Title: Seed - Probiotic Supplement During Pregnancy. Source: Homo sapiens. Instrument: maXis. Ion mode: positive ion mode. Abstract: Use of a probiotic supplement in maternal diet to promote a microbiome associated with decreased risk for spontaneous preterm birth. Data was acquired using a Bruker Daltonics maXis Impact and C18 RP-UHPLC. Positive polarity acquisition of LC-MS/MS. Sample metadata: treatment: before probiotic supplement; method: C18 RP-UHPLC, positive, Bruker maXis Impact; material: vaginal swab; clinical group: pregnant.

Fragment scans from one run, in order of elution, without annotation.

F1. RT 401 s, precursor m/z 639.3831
639.381|100,637.369|1,636.879|1,636.374|1,596.332|1,133.085|1,124.079|1,121.063|1,89.058|1

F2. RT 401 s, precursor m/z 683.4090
683.408|100,681.408|1,680.388|2,640.855|1,617.873|1,617.372|1,407.204|1,385.179|1,366.139|1,291.229|1,247.205|1,165.091|1,144.076|1,133.084|1,121.065|1,102.067|1,89.061|1

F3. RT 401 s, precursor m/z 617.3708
617.369|100,615.359|1,614.860|1,614.358|1,574.319|1,558.018|4,540.005|11,477.990|5,475.991|3,457.988|1,455.984|2,415.970|1,413.975|2,393.969|3,351.958|1,331.954|2,289.941|1,267.942|1,177.112|1,133.085|1,121.063|1,89.059|1

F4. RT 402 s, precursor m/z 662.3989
662.398|100,658.878|3,618.848|3,618.348|2,595.354|5,375.198|2,247.207|3,133.086|3,121.062|3,89.060|3,80.053|3

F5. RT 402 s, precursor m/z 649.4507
649.449|100,647.872|1,647.439|1,647.372|2,646.872|2,646.375|3,625.856|1,625.339|1,618.871|1,618.374|3,617.872|6,617.368|10,495.254|1,451.228|1,407.206|1,337.103|1,247.203|1,233.070|1,177.110|1,166.087|1,144.076|1,133.086|1

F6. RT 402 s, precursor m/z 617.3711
617.369|100,614.359|2,558.015|10,540.007|28,477.989|11,475.994|7,457.984|2,455.987|8,415.972|4,413.978|6,393.970|10,391.975|2,373.965|2,353.956|2,351.962|3,337.103|4,331.954|4,329.956|2,290.926|2,289.943|2,269.937|2,89.058|2

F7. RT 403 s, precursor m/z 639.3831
639.383|100,637.382|1,636.886|1,636.843|1,636.367|1,573.841|1,551.310|1,365.133|3,337.101|1,247.204|1,155.098|1,144.074|1,133.085|1,121.063|1,89.058|1

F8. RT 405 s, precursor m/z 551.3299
551.330|100,549.327|4,548.319|3,488.770|2,89.057|2

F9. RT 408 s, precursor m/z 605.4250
605.424|100,603.835|1,603.370|1,602.866|1

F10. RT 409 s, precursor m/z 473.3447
473.344|100,81.070|1

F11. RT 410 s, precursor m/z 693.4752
693.478|100,691.918|4,691.481|3,691.419|21,690.917|33,690.415|53,379.146|6,184.072|6

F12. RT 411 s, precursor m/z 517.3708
517.371|100,515.361|1,454.172|1,385.177|1
